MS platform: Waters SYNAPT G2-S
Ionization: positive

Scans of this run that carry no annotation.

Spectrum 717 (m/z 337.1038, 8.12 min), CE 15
m/z 160.089=56;187.063=62;190.858=44;192.078=68;215.841=100;278.848=47;279.324=76;280.168=44;281.139=44;292.932=47;296.791=53;323.939=71

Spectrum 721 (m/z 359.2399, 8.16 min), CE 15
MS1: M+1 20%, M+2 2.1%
m/z 113.950=1;125.975=1;139.147=5;161.064=1;161.883=1;163.038=1;184.879=1;235.914=1;238.122=1;241.961=1;253.208=1;266.280=1;275.098=1;293.864=1;302.783=1;302.792=1;322.259=1;325.018=1;331.038=1;340.180=1;343.958=1;359.239=100

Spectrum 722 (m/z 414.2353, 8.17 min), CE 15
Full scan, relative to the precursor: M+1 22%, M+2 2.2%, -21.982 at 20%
m/z 158.995=2;184.887=3;225.254=4;240.268=2;247.099=1;298.241=3;305.697=2;311.683=3;314.141=2;322.987=2;324.332=37;324.357=1;324.404=1;329.175=4;330.170=2;353.117=2;394.876=4;396.226=22;397.228=3;402.344=2;410.974=3;414.235=100

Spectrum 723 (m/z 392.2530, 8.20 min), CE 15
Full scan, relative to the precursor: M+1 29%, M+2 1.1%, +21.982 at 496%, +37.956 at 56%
m/z 105.068=30;121.031=26;149.022=70;152.063=42;184.892=56;233.790=67;250.100=26;263.129=39;312.762=26;324.096=37;347.193=100;351.176=26;374.238=33;376.257=40

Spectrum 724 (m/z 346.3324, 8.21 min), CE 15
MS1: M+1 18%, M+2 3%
m/z 108.000=43;131.089=63;132.087=47;165.996=51;170.874=40;203.036=100;219.133=51;222.250=51;266.147=43;292.133=46;331.268=51

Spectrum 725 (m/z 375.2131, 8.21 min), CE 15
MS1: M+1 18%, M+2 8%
m/z 209.131=40;234.827=65;240.238=29;248.075=67;252.084=33;254.056=35;275.168=35;276.180=35;292.814=25;296.033=55;330.131=100;375.215=29

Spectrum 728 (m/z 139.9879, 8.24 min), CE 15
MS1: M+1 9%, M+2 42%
m/z 126.063=100;130.854=47

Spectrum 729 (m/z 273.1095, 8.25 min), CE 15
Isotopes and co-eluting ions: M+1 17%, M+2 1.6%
m/z 119.086=45;120.160=34;138.979=59;173.879=50;180.075=43;187.100=34;201.125=61;222.090=36;226.129=50;229.037=50;231.157=32;239.152=100;257.135=34

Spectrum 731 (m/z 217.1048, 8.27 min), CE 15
m/z 103.054=39;115.054=50;130.067=52;135.926=100;138.837=24;140.037=27;145.063=32;185.096=36;199.080=30;204.083=24

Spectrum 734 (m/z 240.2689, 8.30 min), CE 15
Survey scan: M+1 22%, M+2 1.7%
m/z 117.055=54;158.977=52;166.087=100;180.089=40;198.117=50;217.957=33

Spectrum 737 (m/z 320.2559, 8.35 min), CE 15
m/z 115.057=38;157.881=36;171.862=44;188.860=47;193.052=49;219.080=64;237.113=33;237.849=42;239.741=36;243.859=64;243.981=49;320.257=100

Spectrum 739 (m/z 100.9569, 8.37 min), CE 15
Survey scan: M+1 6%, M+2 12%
m/z 100.300=100;101.371=88;101.402=100

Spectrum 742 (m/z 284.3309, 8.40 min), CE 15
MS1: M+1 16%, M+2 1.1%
m/z 109.101=63;115.964=19;156.887=29;157.890=20;161.057=19;172.864=24;173.119=46;174.860=35;174.866=100;187.144=32;191.094=17;194.869=19;203.129=18;211.150=21;215.892=49;225.079=33;227.880=17;236.138=17;243.131=17;254.074=23;257.298=25;284.329=81

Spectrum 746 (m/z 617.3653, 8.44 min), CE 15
m/z 133.083=2;246.829=2;271.111=2;291.833=3;407.205=2;448.285=2;473.088=3;479.273=2;514.976=2;529.208=2;532.469=3;535.273=2;541.841=2;557.794=2;564.416=2;568.779=3;575.818=4;581.824=4;589.337=3;589.936=4;608.416=2;617.367=100

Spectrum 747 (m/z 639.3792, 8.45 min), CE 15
m/z 227.129=6;271.861=5;340.795=7;424.706=5;446.297=6;447.054=6;490.012=7;510.695=5;515.958=7;539.086=10;550.983=8;565.818=6;581.205=6;595.335=6;596.324=6;599.161=8;605.787=7;609.241=6;613.350=11;619.352=14;620.011=9;639.382=100

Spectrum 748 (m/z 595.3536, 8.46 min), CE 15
m/z 102.067=4;161.135=4;186.081=3;224.055=3;226.830=3;270.850=3;271.147=5;310.104=6;410.723=3;419.280=3;424.851=3;437.421=2;446.884=5;466.749=4;489.654=2;497.895=3;503.412=3;510.897=3;514.100=4;535.332=3;559.671=3;595.353=100

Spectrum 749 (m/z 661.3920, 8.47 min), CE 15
m/z 195.116=36;234.199=24;259.204=22;331.165=20;364.743=19;378.728=19;380.171=26;421.745=20;434.091=19;500.302=25;523.787=19;526.035=20;560.300=20;580.257=20;589.756=20;595.351=20;609.444=25;625.847=34;655.347=21;657.371=27;661.384=35;661.395=100

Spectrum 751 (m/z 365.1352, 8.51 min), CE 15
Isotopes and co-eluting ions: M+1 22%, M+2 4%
m/z 136.078=27;151.957=50;152.063=36;172.075=57;175.086=57;195.996=22;222.102=24;225.013=31;225.030=28;226.998=30;324.323=100;324.331=19;351.124=25;365.137=36

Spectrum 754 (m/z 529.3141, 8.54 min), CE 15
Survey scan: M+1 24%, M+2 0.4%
m/z 253.031=8;256.976=22;287.203=11;384.778=9;391.192=13;407.204=11;428.115=14;458.364=9;491.101=14;523.281=13;529.316=100

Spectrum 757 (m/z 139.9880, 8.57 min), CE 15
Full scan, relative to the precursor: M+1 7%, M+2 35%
m/z 100.957=40;101.925=88;108.938=46;111.959=56;121.958=43;127.913=37;128.054=56;128.963=58;131.010=100

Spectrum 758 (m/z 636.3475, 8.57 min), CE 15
m/z 122.924=15;128.000=14;311.206=14;355.152=10;361.679=15;375.202=11;382.439=15;397.271=14;405.883=9;407.207=13;421.221=10;448.241=12;504.757=9;530.569=10;547.285=27;557.074=12;577.738=10;608.724=14;614.341=12;615.342=10;632.810=10;636.345=100

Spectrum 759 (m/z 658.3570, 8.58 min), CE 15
m/z 313.108=36;406.759=38;455.854=34;510.255=41;519.368=36;545.285=43;564.935=63;573.836=53;587.305=84;589.430=68;600.182=36;612.188=43;612.339=35;612.996=100;626.591=45;626.681=47;628.340=55;629.367=76;630.031=65;639.386=43;641.673=35;651.958=39

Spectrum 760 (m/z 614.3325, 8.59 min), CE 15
m/z 173.097=20;303.136=25;353.742=21;357.075=22;365.131=21;380.346=50;405.209=24;428.499=20;428.730=38;462.068=26;467.287=25;481.257=22;503.818=26;511.460=70;516.778=27;524.392=21;545.541=26;560.932=63;569.978=43;570.305=22;601.462=28;614.337=100

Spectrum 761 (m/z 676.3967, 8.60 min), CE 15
m/z 166.055=4;257.225=3;303.914=3;386.973=3;395.082=5;493.256=5;500.907=4;519.873=3;521.726=3;524.112=3;551.292=4;606.330=5;615.349=10;616.623=3;625.364=3;625.874=4;626.852=4;653.859=5;654.046=16;654.372=4;660.416=8;676.400=100

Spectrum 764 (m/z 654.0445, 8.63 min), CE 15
m/z 152.140=3;243.123=3;276.023=5;323.292=3;330.346=3;512.725=4;522.342=3;524.875=3;530.292=4;575.341=4;595.345=8;595.684=3;596.010=5;616.321=3;617.336=3;624.702=3;625.049=3;625.844=3;630.345=4;633.422=4;642.726=3;654.047=100

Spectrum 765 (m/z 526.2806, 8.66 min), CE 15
m/z 131.087=34;145.099=42;149.098=48;160.978=56;161.980=56;235.817=38;281.797=34;283.269=50;313.263=46;341.794=36;380.466=38;398.107=34;411.162=48;427.220=36;435.229=44;444.793=38;445.793=38;450.235=42;463.250=64;495.256=38;506.234=42;516.276=100

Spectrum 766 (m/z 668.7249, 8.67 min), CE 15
m/z 133.086=2;147.077=1;155.102=2;303.834=7;311.207=1;331.173=1;421.237=1;584.017=1;588.825=2;607.660=5;610.010=1;624.696=5;625.032=2;625.369=6;630.017=2;640.046=1;640.381=1;640.693=2;645.024=2;652.182=2;656.376=2;668.723=100

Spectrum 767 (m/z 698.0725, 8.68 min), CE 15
m/z 166.090=26;375.198=22;502.274=22;510.749=23;557.304=24;610.021=30;617.204=24;618.010=25;624.688=34;645.040=36;654.056=39;654.382=41;654.711=51;658.037=25;668.045=25;669.379=33;670.061=28;670.855=24;674.709=51;675.050=31;678.729=37;698.068=100

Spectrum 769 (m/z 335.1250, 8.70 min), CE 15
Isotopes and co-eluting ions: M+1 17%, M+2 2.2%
m/z 103.098=9;111.022=12;122.972=11;135.073=6;158.938=7;168.099=6;176.049=6;182.870=8;188.835=8;190.858=7;198.821=6;206.157=10;207.902=6;210.946=7;235.955=6;286.692=7;289.745=6;311.995=6;322.222=10;326.343=7;327.357=6;335.126=100

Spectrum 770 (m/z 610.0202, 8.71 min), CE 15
m/z 184.056=1;386.243=1;407.199=1;451.230=2;463.755=1;473.133=1;523.264=1;551.304=1;566.002=2;566.329=4;566.391=1;566.993=1;570.033=1;574.330=1;575.293=1;578.374=1;581.003=1;581.653=1;586.670=1;587.329=1;590.992=1;610.019=100

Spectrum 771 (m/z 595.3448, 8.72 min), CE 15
m/z 133.087=1;247.207=1;363.180=1;375.205=1;419.226=1;427.227=1;446.658=1;479.802=1;495.254=1;523.608=1;530.467=1;539.280=1;551.311=2;551.323=2;551.649=1;552.001=1;552.325=1;563.200=1;571.986=3;581.969=1;582.104=1;595.345=100

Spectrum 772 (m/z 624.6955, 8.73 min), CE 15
m/z 133.085=4;199.094=3;393.271=4;463.755=4;477.261=3;495.253=3;531.372=6;536.301=4;546.404=3;546.741=4;566.324=9;581.001=17;581.331=9;581.678=5;582.678=4;590.754=3;595.676=5;600.832=3;601.339=6;603.327=4;608.026=3;624.692=100

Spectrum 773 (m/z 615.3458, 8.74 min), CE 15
m/z 226.118=10;287.148=9;300.116=11;451.230=10;463.255=11;508.282=9;518.274=10;537.992=9;548.623=11;568.332=11;582.874=13;586.589=13;595.334=26;595.352=20;595.678=100;596.021=19;601.052=16;603.266=9;606.547=10;611.336=9;615.345=42;615.355=52

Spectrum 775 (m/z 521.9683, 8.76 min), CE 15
m/z 169.085=1;215.087=1;235.091=1;251.042=1;271.149=1;331.175=1;343.059=1;344.425=1;346.356=1;353.694=1;407.207=1;430.139=1;457.236=1;463.255=1;464.251=1;465.417=1;479.922=1;493.262=1;495.249=1;507.279=2;509.426=1;521.968=100

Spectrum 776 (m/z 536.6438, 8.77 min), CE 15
m/z 121.064=2;155.067=2;175.865=1;177.114=1;287.151=1;302.160=1;315.176=1;346.021=1;403.232=1;451.229=2;464.253=1;482.579=1;483.438=1;489.939=1;507.278=3;508.292=2;511.960=1;512.192=1;521.780=1;529.289=1;529.479=1;536.643=100

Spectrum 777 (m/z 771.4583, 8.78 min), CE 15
m/z 705.422=1;705.918=1;718.236=1;728.909=1;736.422=1;736.916=1;737.425=1;771.458=100

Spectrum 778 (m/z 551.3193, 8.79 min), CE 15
m/z 113.041=2;133.977=3;167.067=4;261.137=3;268.856=2;287.149=2;317.138=3;345.035=3;434.515=2;435.993=2;448.099=2;449.225=3;458.682=2;476.363=3;477.256=2;484.128=3;495.365=3;507.614=5;507.969=6;538.387=2;539.930=3;551.316=100

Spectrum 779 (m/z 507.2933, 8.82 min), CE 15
m/z 165.041=4;184.891=5;185.084=3;192.093=6;271.152=15;287.148=3;313.256=4;331.171=7;350.174=4;371.208=3;390.449=4;407.206=3;428.897=4;436.721=7;449.281=5;462.067=4;467.169=4;472.735=4;485.264=4;493.826=4;503.103=5;507.292=100

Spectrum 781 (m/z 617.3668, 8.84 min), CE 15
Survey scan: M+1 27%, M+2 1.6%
m/z 554.296=1;574.315=1;617.366=100

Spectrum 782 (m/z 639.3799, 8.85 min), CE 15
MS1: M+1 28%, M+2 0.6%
m/z 516.285=1;573.343=1;596.317=1;596.328=1;596.828=1;611.341=1;639.379=100

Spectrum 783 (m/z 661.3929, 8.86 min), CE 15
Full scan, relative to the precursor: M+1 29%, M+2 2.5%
m/z 147.079=1;247.205=1;287.142=1;359.205=1;421.229=1;483.725=1;507.273=1;508.366=1;515.781=1;516.284=1;537.287=1;558.000=1;572.717=1;595.350=1;595.855=1;596.505=1;601.995=1;618.846=1;639.398=1;659.707=1;661.393=100

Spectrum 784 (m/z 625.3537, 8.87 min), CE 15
m/z 133.082=3;215.125=2;219.837=1;233.066=1;257.134=3;422.411=1;435.217=2;451.233=3;453.251=1;468.910=2;485.246=2;551.831=1;565.789=2;571.330=2;579.151=2;584.580=2;595.267=2;595.332=3;595.352=7;605.345=2;611.318=2;625.354=100

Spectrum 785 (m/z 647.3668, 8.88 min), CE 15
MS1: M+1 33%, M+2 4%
m/z 121.062=2;142.057=2;185.076=2;204.109=3;252.878=2;419.226=4;487.670=3;506.798=2;529.318=2;573.852=2;584.359=3;606.474=2;606.626=2;610.016=2;617.366=7;618.726=2;624.018=4;628.995=2;635.104=2;640.361=4;640.447=2;647.364=100

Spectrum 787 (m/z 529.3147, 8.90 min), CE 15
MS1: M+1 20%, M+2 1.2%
m/z 155.066=1;243.116=1;268.848=1;287.150=1;318.133=1;332.035=1;332.667=1;333.055=1;395.139=1;419.226=1;446.452=4;507.273=1;509.182=1;510.537=1;523.276=1;529.315=100

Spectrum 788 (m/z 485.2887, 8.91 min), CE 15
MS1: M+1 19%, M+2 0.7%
m/z 171.063=1;199.096=1;243.119=1;331.169=1;391.194=1;419.226=1;479.248=1;485.289=100

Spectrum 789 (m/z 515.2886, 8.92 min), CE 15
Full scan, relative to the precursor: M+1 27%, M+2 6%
m/z 153.972=12;155.018=15;178.112=13;217.129=13;221.116=12;240.110=12;271.153=19;283.257=14;348.168=12;375.202=13;385.230=11;407.206=22;463.248=11;468.348=22;478.713=30;482.265=17;483.793=23;485.292=100;495.258=13;511.154=14;513.526=19;515.290=44

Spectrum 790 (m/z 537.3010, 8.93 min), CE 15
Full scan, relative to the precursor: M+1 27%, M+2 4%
m/z 121.062=28;125.001=43;149.022=18;206.159=23;259.112=18;289.251=20;318.186=26;344.088=20;367.149=26;401.658=32;414.715=20;445.195=19;452.238=28;463.242=19;463.253=25;465.032=26;507.301=46;507.799=39;512.294=57;515.953=21;531.163=26;537.300=100

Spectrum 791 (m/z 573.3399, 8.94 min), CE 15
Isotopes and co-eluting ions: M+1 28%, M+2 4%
m/z 111.043=2;147.081=2;199.097=1;215.198=1;328.834=1;395.810=1;420.221=1;421.826=1;427.218=3;435.212=1;445.342=1;462.487=1;464.193=1;484.279=2;485.435=2;491.334=1;507.806=2;530.366=2;541.753=2;555.638=1;571.801=1;573.340=100

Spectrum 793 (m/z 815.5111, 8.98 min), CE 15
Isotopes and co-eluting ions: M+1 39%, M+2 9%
m/z 463.252=1;729.408=1;815.512=100

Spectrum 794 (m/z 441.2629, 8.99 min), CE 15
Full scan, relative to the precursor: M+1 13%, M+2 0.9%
m/z 112.992=6;119.083=7;129.070=5;180.906=14;213.021=6;224.028=5;255.853=9;286.835=12;287.149=6;296.297=6;315.118=6;331.110=6;340.208=16;342.341=7;347.168=6;372.762=12;385.180=14;387.236=8;422.307=12;424.346=8;441.258=46;441.267=100

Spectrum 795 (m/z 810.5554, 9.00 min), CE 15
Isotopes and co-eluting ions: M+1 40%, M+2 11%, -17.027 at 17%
m/z 147.079=11;191.109=15;247.204=29;291.233=27;291.242=12;292.233=11;365.244=11;385.033=12;492.509=13;712.908=13;727.460=21;728.465=15;743.433=45;744.430=13;745.593=11;753.477=10;778.468=27;793.528=44;794.532=12;800.979=10;810.544=32;810.564=100

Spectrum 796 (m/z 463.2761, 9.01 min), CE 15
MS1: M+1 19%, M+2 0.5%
m/z 118.065=2;142.060=2;165.994=2;177.130=5;199.090=3;204.143=3;217.008=2;274.972=4;281.110=3;286.838=2;306.047=2;317.180=3;324.897=3;337.162=2;339.157=4;377.157=2;377.191=4;378.946=3;386.346=2;396.235=4;407.042=3;463.277=100

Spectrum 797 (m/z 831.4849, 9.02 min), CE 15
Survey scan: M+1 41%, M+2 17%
m/z 449.369=1;460.863=2;481.790=1;512.765=1;513.277=1;537.263=1;540.795=1;556.961=1;613.274=1;652.291=1;682.381=1;696.215=1;714.049=1;714.596=1;716.242=2;720.421=1;733.381=1;736.334=1;793.568=1;826.563=2;829.483=1;831.484=100

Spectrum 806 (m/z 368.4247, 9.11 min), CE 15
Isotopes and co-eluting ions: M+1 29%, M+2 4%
m/z 108.079=2;115.087=2;136.985=2;146.968=2;147.066=1;152.063=2;154.079=1;179.057=2;197.789=1;201.162=2;206.949=1;207.114=2;211.031=1;231.129=2;242.847=1;247.720=2;269.268=2;296.139=2;325.219=3;326.150=1;339.256=2;368.425=100

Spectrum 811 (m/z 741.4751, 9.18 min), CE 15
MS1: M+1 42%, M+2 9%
m/z 124.849=1;137.830=1;188.915=1;237.849=1;271.799=1;307.827=1;325.651=1;394.006=2;451.715=1;473.361=2;498.338=1;499.975=1;543.764=1;543.922=1;602.532=2;641.345=1;655.477=1;660.901=2;681.479=1;703.961=1;709.836=2;741.475=100

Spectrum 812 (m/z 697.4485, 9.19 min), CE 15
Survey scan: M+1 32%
m/z 157.961=1;221.956=1;290.304=1;292.696=1;331.173=1;357.129=1;357.793=1;412.839=1;437.851=1;506.602=1;530.293=1;540.383=1;593.363=1;602.467=1;624.672=1;630.682=2;638.460=1;643.931=1;657.840=1;686.467=1;695.676=1;697.447=100

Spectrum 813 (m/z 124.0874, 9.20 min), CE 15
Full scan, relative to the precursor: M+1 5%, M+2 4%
m/z 123.209=100

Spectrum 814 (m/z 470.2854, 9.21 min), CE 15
m/z 105.070=72;124.013=37;129.067=91;163.108=32;184.891=47;191.035=34;200.864=62;201.861=36;216.836=28;242.224=58;246.840=28;311.300=75;313.081=34;331.136=34;341.236=68;343.220=28;346.790=40;374.039=36;376.197=28;376.789=45;425.280=41;470.286=100

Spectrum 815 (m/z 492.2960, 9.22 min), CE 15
m/z 161.092=20;177.070=29;186.093=20;207.111=31;215.083=23;217.136=36;219.115=22;234.129=23;245.125=29;245.130=35;259.131=21;260.146=62;260.155=61;331.172=42;351.156=24;392.994=33;433.123=29;433.214=20;453.008=20;461.887=20;478.085=37;492.300=100

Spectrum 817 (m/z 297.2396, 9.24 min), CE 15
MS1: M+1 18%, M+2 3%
m/z 123.123=22;124.018=13;126.881=14;128.063=13;131.002=20;131.048=12;133.172=15;140.009=13;142.153=14;162.014=19;195.152=14;201.895=14;204.919=20;227.078=15;237.954=28;239.111=15;239.927=17;246.181=19;273.334=14;280.268=18;286.847=18;297.242=100

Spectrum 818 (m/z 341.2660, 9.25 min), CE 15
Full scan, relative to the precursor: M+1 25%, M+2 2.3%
m/z 120.164=4;168.896=2;169.105=2;172.933=2;194.089=3;200.969=4;213.131=2;225.804=2;250.139=5;257.176=5;284.255=2;285.167=5;294.173=2;297.166=4;299.276=4;301.074=4;301.146=3;304.859=3;321.654=3;324.191=4;339.673=3;341.265=100

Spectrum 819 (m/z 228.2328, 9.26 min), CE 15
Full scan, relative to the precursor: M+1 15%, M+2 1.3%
m/z 119.085=13;147.081=14;148.089=16;149.068=19;167.077=26;174.128=100;184.104=19;190.098=18;194.165=13;200.049=14;222.803=36

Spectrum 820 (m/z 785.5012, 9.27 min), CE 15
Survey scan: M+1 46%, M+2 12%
m/z 130.934=7;184.891=8;271.145=7;320.859=5;338.068=7;369.181=5;376.739=7;378.734=8;447.740=7;560.554=7;579.517=6;596.601=5;605.762=6;610.944=8;672.681=9;680.576=6;683.179=6;696.287=5;729.465=7;758.589=5;773.392=5;785.498=100
